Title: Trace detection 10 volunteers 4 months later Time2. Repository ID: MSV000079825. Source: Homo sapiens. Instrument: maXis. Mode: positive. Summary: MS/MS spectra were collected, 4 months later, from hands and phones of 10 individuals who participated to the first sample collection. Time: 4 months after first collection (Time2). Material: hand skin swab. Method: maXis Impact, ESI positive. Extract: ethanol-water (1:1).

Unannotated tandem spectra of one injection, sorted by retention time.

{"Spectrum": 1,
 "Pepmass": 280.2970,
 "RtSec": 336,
 "peaks": [[84.0837,27],[95.0826,20],[107.0925,19],[114.0609,18],[135.1130,20],[137.1332,20],[149.0923,26],[153.0971,21],[161.1370,23],[181.0809,16],[189.1800,17],[193.1258,16],[201.0804,20],[203.1771,18],[219.2092,17],[245.2228,21],[264.2706,17],[280.3002,999]]}

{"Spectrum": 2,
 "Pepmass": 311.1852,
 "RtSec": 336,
 "peaks": [[85.1001,999],[99.1179,252],[112.0758,297],[113.1330,262],[128.1540,376],[143.0005,262],[168.8000,272],[199.0451,272],[244.9685,257],[265.2162,361],[268.1641,336],[277.2198,321],[292.1981,292],[293.1477,292],[293.2100,643],[293.2369,376],[294.2289,282],[309.2291,302]]}

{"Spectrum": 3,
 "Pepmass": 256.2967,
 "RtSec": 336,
 "peaks": [[76.0714,73],[99.1154,54],[105.0265,49],[111.0437,50],[128.0613,54],[181.0916,54],[203.1129,93],[220.1384,73],[223.1042,76],[232.1139,59],[241.2200,50],[253.0838,59],[256.3004,999]]}

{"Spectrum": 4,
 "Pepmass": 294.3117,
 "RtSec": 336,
 "peaks": [[97.0674,22],[109.0602,24],[109.1080,21],[135.1130,21],[166.1549,20],[168.0742,26],[184.2030,36],[185.2180,23],[198.2211,26],[210.8858,24],[212.2316,21],[229.1918,21],[229.8853,21],[251.1971,25],[259.2058,20],[264.8759,27],[273.1441,22],[294.3158,999]]}

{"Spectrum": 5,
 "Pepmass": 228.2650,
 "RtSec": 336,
 "peaks": [[99.0818,36],[101.0788,35],[105.0336,63],[108.0772,39],[109.1009,36],[125.0922,35],[127.1105,47],[128.0027,43],[135.0829,37],[144.9681,38],[152.1112,39],[177.1018,39],[189.0678,44],[189.1088,44],[204.9683,34],[209.1437,39],[216.1057,41],[228.2679,999]]}

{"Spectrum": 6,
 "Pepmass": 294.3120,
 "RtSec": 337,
 "peaks": [[87.0364,21],[93.0719,21],[107.0430,21],[122.0544,24],[151.1429,26],[151.1601,24],[171.1429,29],[180.0858,26],[213.2505,24],[218.0848,22],[234.1230,26],[243.0469,22],[249.0438,21],[266.0754,26],[275.1934,22],[277.2227,40],[279.8352,24],[294.3145,999]]}

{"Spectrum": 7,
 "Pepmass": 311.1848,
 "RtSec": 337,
 "peaks": [[85.1002,862],[99.1172,999],[121.1020,434],[127.1445,341],[128.1520,453],[142.9382,310],[169.1853,316],[171.0090,316],[186.1561,379],[258.2451,329],[264.1505,366],[268.2550,577],[271.1279,397],[275.2035,316],[277.2138,329],[294.2047,428],[299.1650,329],[309.2045,627]]}

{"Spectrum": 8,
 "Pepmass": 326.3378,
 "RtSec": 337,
 "peaks": [[81.0724,47],[83.0883,62],[99.0915,45],[99.1213,36],[109.0952,36],[111.1128,40],[127.0743,36],[137.0864,110],[151.1429,36],[169.1206,36],[180.0697,45],[205.1248,36],[243.2331,38],[268.1931,37],[268.2625,64],[285.2748,45],[309.2102,38],[326.3412,999]]}

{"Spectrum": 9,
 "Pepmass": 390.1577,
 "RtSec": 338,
 "peaks": [[109.0975,445],[157.1771,461],[189.0621,439],[201.1432,631],[213.0413,406],[223.1370,483],[227.1243,489],[243.1658,500],[245.1479,599],[261.1701,730],[269.1834,412],[287.1902,999],[305.2093,599],[349.1343,527],[367.1453,675],[371.2466,549],[372.2655,637],[385.1567,823]]}

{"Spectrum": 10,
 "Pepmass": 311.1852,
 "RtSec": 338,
 "peaks": [[85.0989,626],[93.0719,341],[99.1158,771],[143.9991,360],[179.0990,354],[203.1259,373],[207.1766,348],[223.0624,348],[237.1108,379],[255.1616,354],[268.2785,373],[277.2146,607],[291.1336,436],[293.2162,569],[295.2203,999],[301.0994,385],[302.1536,417],[309.2047,594]]}

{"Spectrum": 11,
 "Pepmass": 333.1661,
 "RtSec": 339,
 "peaks": [[85.0316,218],[101.0587,197],[105.0336,210],[133.0617,250],[147.1110,210],[149.0570,230],[149.0752,222],[169.1181,201],[176.1177,254],[199.1460,210],[253.2133,999],[254.2118,411],[261.1059,266],[290.1937,193],[297.2919,214],[314.1857,197],[317.2375,230],[331.1985,230]]}

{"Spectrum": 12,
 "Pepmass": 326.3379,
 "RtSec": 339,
 "peaks": [[87.0401,43],[95.0834,39],[135.1128,38],[142.9359,49],[241.0652,38],[248.2511,53],[279.8253,47],[282.2843,45],[285.2861,46],[293.0690,59],[297.7520,47],[301.2134,41],[304.1427,55],[305.6683,40],[310.2997,45],[324.2491,37],[324.3310,59],[326.3414,999]]}

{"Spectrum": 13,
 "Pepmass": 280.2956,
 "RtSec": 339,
 "peaks": [[97.0976,784],[109.0954,759],[111.1194,885],[145.1142,873],[153.0895,721],[153.1388,733],[163.0116,999],[165.1582,594],[167.1104,683],[194.1559,733],[219.1766,696],[223.0921,847],[231.0937,607],[234.2174,607],[235.0527,834],[237.1322,632],[257.1684,594],[261.2325,607]]}

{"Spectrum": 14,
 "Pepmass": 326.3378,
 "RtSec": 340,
 "peaks": [[81.0689,40],[99.0798,28],[125.0944,30],[151.1431,31],[160.1127,27],[171.0988,29],[175.1209,34],[180.9979,30],[187.1025,33],[202.1260,33],[219.0973,33],[236.1772,28],[267.2573,30],[273.1573,29],[294.3143,29],[309.2062,40],[324.3313,28],[326.3424,999]]}

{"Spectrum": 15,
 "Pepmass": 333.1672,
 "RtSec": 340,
 "peaks": [[93.0701,143],[95.0893,125],[149.0615,127],[185.0257,100],[185.1259,129],[186.1346,92],[217.0752,111],[231.1302,121],[253.2141,999],[254.2189,213],[267.1547,104],[291.1577,141],[295.3258,94],[299.2033,100],[301.1588,127],[313.1518,133],[313.1794,117],[328.7982,94]]}

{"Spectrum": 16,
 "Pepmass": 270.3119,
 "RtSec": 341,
 "peaks": [[95.0873,22],[105.0325,16],[106.0344,16],[111.0751,23],[133.1008,19],[135.0805,17],[156.1782,20],[158.1912,38],[188.0291,20],[201.0069,21],[209.0601,23],[213.0444,16],[217.9703,22],[226.2184,18],[251.1949,36],[252.2010,19],[268.3037,19],[270.3145,999]]}

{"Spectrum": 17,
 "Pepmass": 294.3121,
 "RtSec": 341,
 "peaks": [[100.0807,34],[131.0856,30],[137.1004,27],[147.1110,28],[151.1454,44],[154.1626,27],[195.0916,34],[198.2206,68],[199.1461,36],[199.2274,41],[223.1368,35],[232.1205,33],[253.2134,36],[275.1706,39],[275.1967,39],[277.2213,31],[280.7083,29],[294.3146,999]]}

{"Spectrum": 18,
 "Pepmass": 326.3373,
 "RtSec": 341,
 "peaks": [[109.0934,43],[116.0462,43],[119.0303,40],[122.1052,40],[139.1471,49],[161.1013,33],[175.0865,49],[189.1114,41],[209.1465,36],[240.1700,39],[240.2101,40],[265.2095,33],[268.2692,39],[282.3112,33],[285.2885,35],[289.1538,47],[304.9763,36],[326.3414,999]]}

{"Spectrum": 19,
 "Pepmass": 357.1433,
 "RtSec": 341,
 "peaks": [[82.0718,52],[89.0603,102],[90.9794,54],[107.0696,999],[108.0730,54],[109.0726,81],[109.1005,77],[173.1107,51],[187.0238,210],[188.0373,53],[215.0593,53],[275.2606,143],[315.1827,80],[339.2561,54],[341.2451,62],[355.1588,173],[355.2254,71],[357.1472,346]]}

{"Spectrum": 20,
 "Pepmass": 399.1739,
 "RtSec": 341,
 "peaks": [[101.0247,26],[142.9388,50],[143.9370,33],[150.0586,29],[151.0959,27],[175.1050,25],[282.2741,44],[285.0935,27],[319.2132,34],[319.2838,36],[357.1449,89],[363.1333,29],[385.1548,28],[390.2060,27],[397.2219,28],[397.2508,57],[397.3207,27],[399.1794,999]]}

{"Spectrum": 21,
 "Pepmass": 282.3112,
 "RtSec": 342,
 "peaks": [[97.1017,999],[99.1114,482],[111.1179,684],[122.0963,494],[123.1100,460],[133.0913,516],[147.1086,595],[151.1479,539],[153.0920,516],[153.1585,572],[173.0567,617],[224.1100,550],[245.0742,494],[252.1441,539],[264.2348,539],[271.1346,527],[274.1514,673],[279.0801,539]]}

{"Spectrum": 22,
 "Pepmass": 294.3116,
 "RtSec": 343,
 "peaks": [[97.0624,40],[99.0797,34],[105.0427,37],[135.1152,32],[142.1091,37],[147.1206,34],[151.1146,58],[158.9562,37],[165.1250,37],[179.1389,34],[198.2153,43],[225.2645,42],[236.2412,39],[252.8240,47],[257.0727,33],[259.0902,57],[277.1743,42],[294.3145,999]]}

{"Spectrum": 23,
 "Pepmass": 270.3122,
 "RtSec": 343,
 "peaks": [[97.9931,78],[105.0713,62],[113.0936,68],[115.9647,67],[165.1250,61],[181.0781,84],[196.0825,63],[209.1033,98],[212.2056,78],[223.1338,62],[227.9609,62],[251.1622,79],[253.1836,62],[254.2881,64],[257.2227,64],[262.9003,76],[268.2987,66],[270.3142,999]]}

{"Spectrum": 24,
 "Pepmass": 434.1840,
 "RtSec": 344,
 "peaks": [[225.1487,334],[226.1541,169],[241.1489,147],[242.1448,166],[243.1621,396],[261.1718,420],[269.1840,134],[287.1887,223],[305.2004,190],[313.2037,220],[331.2143,624],[332.2219,161],[393.1597,763],[394.1620,150],[411.1729,999],[412.1747,353],[429.1885,257],[432.2778,158]]}

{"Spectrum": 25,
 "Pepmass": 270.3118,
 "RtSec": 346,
 "peaks": [[90.0535,44],[95.0838,31],[109.0986,40],[141.0881,108],[149.1333,48],[158.1941,34],[182.1291,33],[183.1701,33],[185.8546,51],[212.2111,33],[216.0875,43],[228.9683,29],[229.2123,48],[240.2251,57],[243.2328,29],[251.2225,35],[257.0691,50],[270.3147,999]]}

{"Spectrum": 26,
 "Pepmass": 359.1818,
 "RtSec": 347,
 "peaks": [[85.0958,60],[89.0607,56],[103.0773,53],[107.0717,54],[148.9867,999],[149.9890,53],[166.9919,64],[170.1365,52],[197.1762,53],[211.2149,64],[216.1286,55],[232.0777,54],[282.2739,42],[286.2502,56],[287.2141,59],[341.2261,64],[357.1474,59],[359.1858,424]]}

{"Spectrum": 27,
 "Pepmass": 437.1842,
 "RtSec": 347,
 "peaks": [[207.1591,159],[223.1304,221],[225.1541,219],[243.1590,219],[285.1717,178],[286.1776,150],[287.1893,266],[331.2074,176],[357.2327,320],[375.1584,202],[375.2428,488],[381.1534,178],[393.1652,170],[395.1549,168],[399.1724,161],[421.2136,170],[435.2756,428],[437.1834,999]]}

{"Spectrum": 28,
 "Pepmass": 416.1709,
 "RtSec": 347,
 "peaks": [[79.0546,211],[89.0645,208],[148.9851,181],[206.1606,181],[233.1766,245],[267.1588,702],[285.1736,999],[303.1906,613],[356.2142,175],[375.1455,640],[375.1865,202],[376.1523,273],[376.1883,165],[393.1575,950],[393.6569,199],[394.1674,233],[411.1716,349],[414.2322,175]]}

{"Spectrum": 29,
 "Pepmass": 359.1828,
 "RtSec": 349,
 "peaks": [[92.0816,57],[148.9870,999],[149.9903,102],[150.9808,114],[166.9978,91],[205.1044,72],[229.1278,63],[233.1156,62],[250.1501,58],[265.1537,59],[279.0861,87],[291.1533,65],[291.1907,56],[293.0956,59],[299.2161,82],[339.1262,63],[357.2562,100],[359.1840,236]]}

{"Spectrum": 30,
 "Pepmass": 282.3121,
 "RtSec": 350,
 "peaks": [[85.0976,67],[85.1141,11],[97.1025,38],[111.1148,45],[118.0658,39],[125.8767,26],[142.1231,30],[155.0855,46],[155.1748,35],[163.1487,46],[219.1351,54],[220.0789,13],[243.1335,52],[246.2343,26],[255.2090,59],[266.3025,45],[280.3179,33],[282.3155,999]]}

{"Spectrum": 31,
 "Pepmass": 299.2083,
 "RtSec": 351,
 "peaks": [[89.0589,76],[93.0699,71],[106.0630,102],[117.0538,82],[133.0731,81],[139.1446,142],[165.1274,66],[176.9884,68],[211.1196,69],[247.1064,74],[247.1283,67],[255.2155,66],[265.2060,66],[268.1505,79],[270.1324,84],[297.2005,97],[297.3323,142],[299.2117,999]]}

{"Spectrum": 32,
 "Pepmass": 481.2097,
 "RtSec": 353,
 "peaks": [[216.1403,125],[225.1507,290],[226.1553,151],[241.1515,173],[243.1565,216],[261.1721,134],[357.2330,153],[373.2028,146],[375.2417,139],[376.2414,139],[399.2445,144],[401.1625,153],[401.2600,399],[419.2639,171],[437.1823,187],[438.1989,130],[479.3217,153],[481.2132,999]]}

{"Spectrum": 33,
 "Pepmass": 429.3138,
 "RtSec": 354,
 "peaks": [[123.0778,69],[128.1039,57],[175.0338,68],[177.1652,60],[201.1593,56],[305.1710,72],[308.2978,133],[308.3255,69],[309.2978,92],[328.2027,65],[337.2274,55],[362.8564,63],[376.3085,63],[384.2452,65],[391.2682,56],[414.2968,64],[427.3475,94],[429.3174,999]]}

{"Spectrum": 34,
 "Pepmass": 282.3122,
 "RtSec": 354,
 "peaks": [[112.9878,24],[125.1366,19],[141.1285,19],[150.9277,18],[151.1601,20],[195.1667,14],[196.2051,15],[217.1541,20],[235.0833,16],[243.1369,19],[246.1128,15],[263.1198,25],[263.1682,15],[265.0506,18],[266.1502,15],[267.3041,16],[273.2722,16],[282.3150,999]]}

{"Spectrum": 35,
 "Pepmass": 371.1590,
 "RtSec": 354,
 "peaks": [[137.0538,90],[172.0841,94],[191.1807,94],[207.1766,90],[219.1825,93],[268.2656,110],[277.2213,99],[281.2514,99],[282.2785,209],[283.2812,88],[297.2062,91],[309.1508,90],[310.3242,108],[335.1583,116],[339.6696,94],[347.2178,91],[369.1638,168],[371.1617,999]]}

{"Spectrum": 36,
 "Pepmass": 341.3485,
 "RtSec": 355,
 "peaks": [[99.0401,65],[127.0766,59],[129.0609,77],[134.1061,71],[135.1175,60],[203.0579,59],[217.1337,70],[283.1779,61],[293.1339,64],[295.1991,79],[296.2941,999],[297.3005,189],[301.1617,65],[307.1630,60],[325.1560,63],[325.2386,60],[339.1559,144],[341.3533,792]]}

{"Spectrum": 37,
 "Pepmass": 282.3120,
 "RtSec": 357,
 "peaks": [[81.9404,41],[83.0848,31],[89.0591,41],[101.0648,42],[131.0835,27],[139.1168,33],[177.1708,29],[184.0228,30],[185.1856,40],[190.9719,41],[192.9656,50],[196.2082,30],[201.1172,25],[237.1909,30],[239.0889,37],[244.9967,39],[263.2429,32],[282.3152,999]]}

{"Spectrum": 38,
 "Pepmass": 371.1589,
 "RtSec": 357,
 "peaks": [[93.0759,107],[129.0610,251],[129.1198,112],[144.0758,98],[187.0319,100],[201.1652,98],[217.0166,95],[279.2401,119],[282.2647,96],[304.1536,121],[328.2077,137],[331.2281,103],[346.2068,238],[346.2528,105],[347.2253,96],[355.2505,110],[369.2350,133],[371.1615,999]]}

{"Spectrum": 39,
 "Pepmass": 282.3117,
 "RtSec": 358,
 "peaks": [[85.1070,999],[97.0105,926],[97.1105,782],[109.1038,738],[111.0814,753],[114.0928,970],[176.0201,695],[236.1986,753],[239.0518,855],[241.0191,796],[242.2101,767],[250.1950,840],[257.7978,840],[260.1284,796],[260.7139,579],[263.2001,594],[265.2420,855],[271.1544,941]]}

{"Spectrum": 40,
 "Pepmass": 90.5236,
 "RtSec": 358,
 "peaks": [[79.0157,222],[88.0066,525],[88.0244,999]]}

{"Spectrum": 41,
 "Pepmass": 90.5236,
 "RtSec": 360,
 "peaks": [[79.0145,329],[79.5936,107],[88.0203,999],[90.5214,476]]}

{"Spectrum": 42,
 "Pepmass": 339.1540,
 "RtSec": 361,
 "peaks": [[95.0834,102],[109.0966,100],[142.9349,271],[147.1182,88],[160.9473,100],[211.1950,88],[219.8460,132],[269.0282,97],[277.1451,83],[284.0728,95],[296.2917,119],[311.1768,90],[318.1386,80],[319.2222,86],[322.2055,88],[322.2841,85],[337.2274,154],[339.1554,999]]}

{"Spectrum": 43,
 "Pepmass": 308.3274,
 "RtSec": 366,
 "peaks": [[95.0852,26],[101.0886,28],[110.0829,24],[111.0813,23],[157.1022,23],[161.1315,18],[164.0984,25],[171.0126,21],[179.1015,21],[191.1062,18],[193.1200,18],[207.2051,17],[267.2290,20],[289.6987,20],[290.2109,17],[295.6879,21],[306.3085,22],[308.3297,999]]}

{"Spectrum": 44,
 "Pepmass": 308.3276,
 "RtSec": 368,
 "peaks": [[92.0608,14],[97.1033,28],[111.1191,36],[121.0625,17],[125.1319,16],[135.0457,27],[153.1609,13],[157.0174,17],[161.0936,27],[165.0891,12],[167.1772,12],[191.1778,14],[225.9399,13],[265.1574,14],[268.1669,14],[289.2176,31],[299.2234,19],[308.3307,999]]}

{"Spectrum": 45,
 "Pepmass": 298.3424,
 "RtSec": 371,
 "peaks": [[121.0976,31],[139.0743,46],[179.1069,35],[179.1495,30],[186.2224,41],[197.2240,28],[240.2686,29],[241.2073,34],[251.1968,37],[255.2888,33],[267.1544,36],[275.2728,30],[276.1618,38],[279.2263,28],[289.1029,37],[296.3287,70],[296.8303,47],[298.3455,999]]}

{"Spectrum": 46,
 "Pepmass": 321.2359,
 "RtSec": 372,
 "peaks": [[99.1193,121],[125.0965,152],[169.0611,166],[179.1469,164],[206.1209,128],[211.1718,130],[214.2283,106],[217.9731,125],[263.1617,123],[263.2425,128],[275.0748,104],[281.1786,135],[281.2593,130],[288.2407,145],[305.2440,111],[310.1630,128],[319.1973,183],[321.2399,999]]}

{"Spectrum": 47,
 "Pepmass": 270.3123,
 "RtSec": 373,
 "peaks": [[82.0718,86],[91.0572,57],[109.0975,94],[123.1168,76],[125.0965,106],[152.9664,63],[167.1078,97],[188.0837,66],[206.1980,68],[215.1760,99],[217.1893,60],[227.0603,85],[228.2374,83],[235.1992,77],[251.1968,113],[253.2249,79],[268.8030,65],[270.3149,999]]}

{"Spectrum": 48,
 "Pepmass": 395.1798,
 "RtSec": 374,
 "peaks": [[97.0654,80],[170.9894,72],[171.0726,74],[175.1445,70],[198.0914,62],[281.1153,92],[283.1377,58],[296.2874,62],[307.2711,68],[333.6844,76],[334.2481,62],[352.2031,62],[353.1649,67],[359.2638,67],[372.0468,65],[393.2587,115],[393.2996,59],[395.1838,999]]}

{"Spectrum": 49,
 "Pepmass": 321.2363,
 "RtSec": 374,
 "peaks": [[95.0814,467],[111.1116,513],[120.0029,605],[133.0962,559],[155.1428,513],[167.1439,559],[183.0277,495],[197.1877,531],[211.1748,449],[245.2232,467],[263.2974,623],[281.2418,568],[282.1507,440],[300.1195,495],[300.1574,724],[303.2237,504],[308.6786,522],[319.2208,999]]}

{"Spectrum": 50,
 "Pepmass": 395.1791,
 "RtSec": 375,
 "peaks": [[93.0661,607],[139.0719,648],[144.9391,607],[160.9951,675],[170.0874,905],[182.1830,877],[183.1029,823],[191.1833,770],[235.1717,716],[312.2589,999],[319.1972,702],[333.3170,891],[336.3397,702],[353.1705,702],[354.1403,770],[358.1667,972],[393.2053,702],[393.2575,621]]}

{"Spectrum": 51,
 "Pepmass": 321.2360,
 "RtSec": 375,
 "peaks": [[93.0680,93],[95.0833,114],[97.0986,76],[97.1339,114],[121.0691,122],[127.0832,101],[155.1005,101],[176.1625,97],[240.1544,76],[252.8935,122],[274.0820,97],[275.1968,95],[282.2507,82],[282.2775,89],[303.2279,88],[309.1541,116],[319.2217,86],[321.2384,999]]}

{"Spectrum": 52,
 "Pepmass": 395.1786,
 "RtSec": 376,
 "peaks": [[82.0753,138],[95.0851,130],[133.0914,176],[149.1333,100],[161.0909,117],[167.0896,94],[168.0892,138],[232.9608,105],[309.1748,130],[349.3137,96],[350.2368,122],[363.1971,113],[369.1725,94],[371.6892,122],[375.2315,147],[377.2157,98],[393.2111,184],[395.1831,999]]}

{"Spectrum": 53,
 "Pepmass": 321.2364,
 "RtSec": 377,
 "peaks": [[105.0344,156],[136.0744,127],[139.1492,132],[143.0832,154],[157.1195,146],[165.0582,178],[169.1204,167],[184.1329,164],[197.1873,151],[227.1139,148],[279.1926,151],[287.0858,117],[299.1612,135],[302.2223,111],[303.1607,117],[315.1031,117],[319.2217,159],[321.2401,999]]}

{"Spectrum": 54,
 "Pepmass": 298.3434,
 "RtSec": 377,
 "peaks": [[95.0856,82],[102.1297,83],[137.1351,73],[149.1260,75],[156.1456,96],[224.1364,66],[226.1521,66],[231.0509,109],[242.2776,79],[247.0624,76],[261.2116,66],[276.1482,85],[279.1793,71],[279.2425,68],[280.2444,72],[296.3192,79],[296.8284,83],[298.3458,999]]}

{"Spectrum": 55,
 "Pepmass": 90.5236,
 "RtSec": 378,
 "peaks": [[81.5209,454],[82.5358,482],[88.0232,999],[90.5242,880]]}

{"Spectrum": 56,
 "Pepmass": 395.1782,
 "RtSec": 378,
 "peaks": [[83.0791,114],[113.1062,100],[133.0822,212],[136.9185,119],[149.0945,117],[159.1016,112],[182.1104,104],[224.0978,100],[239.1330,106],[272.9857,115],[311.2524,123],[317.7053,115],[350.2072,100],[367.2137,132],[369.1881,102],[393.1636,106],[393.2104,195],[395.1814,999]]}

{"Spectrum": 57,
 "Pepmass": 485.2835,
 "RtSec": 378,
 "peaks": [[93.0699,77],[177.1173,134],[190.9548,73],[215.1203,70],[267.1794,74],[279.2294,75],[331.1656,80],[348.1654,84],[381.8726,71],[421.2566,76],[439.8097,75],[467.3041,79],[471.9472,83],[482.3984,79],[483.2966,150],[483.3359,124],[483.7743,71],[485.2885,999]]}

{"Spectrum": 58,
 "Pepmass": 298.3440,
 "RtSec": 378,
 "peaks": [[119.0844,68],[121.0975,68],[125.1342,73],[139.1117,100],[158.1866,102],[165.0711,82],[183.2213,85],[201.1844,93],[214.2455,82],[221.0484,88],[230.0901,120],[257.1554,67],[263.1679,88],[279.2314,152],[280.2346,75],[281.2150,90],[285.1671,113],[298.3462,999]]}

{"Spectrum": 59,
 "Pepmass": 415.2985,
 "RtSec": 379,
 "peaks": [[89.0596,17],[125.0520,18],[151.0922,35],[252.1441,20],[293.1339,19],[297.2759,172],[298.2832,25],[333.3033,51],[341.1826,22],[369.1733,19],[372.1644,17],[373.1990,26],[382.6826,18],[390.8786,19],[397.2416,18],[413.1907,22],[413.3871,22],[415.3024,999]]}

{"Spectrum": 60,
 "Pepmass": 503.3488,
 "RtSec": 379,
 "peaks": [[139.1072,48],[183.0816,51],[195.1250,47],[221.1494,46],[247.2006,50],[261.1671,46],[283.2660,125],[293.2191,51],[313.2130,62],[354.1818,48],[379.1672,57],[467.8063,59],[485.3279,58],[500.7683,52],[501.2452,86],[501.2769,83],[501.3302,70],[503.3524,999]]}
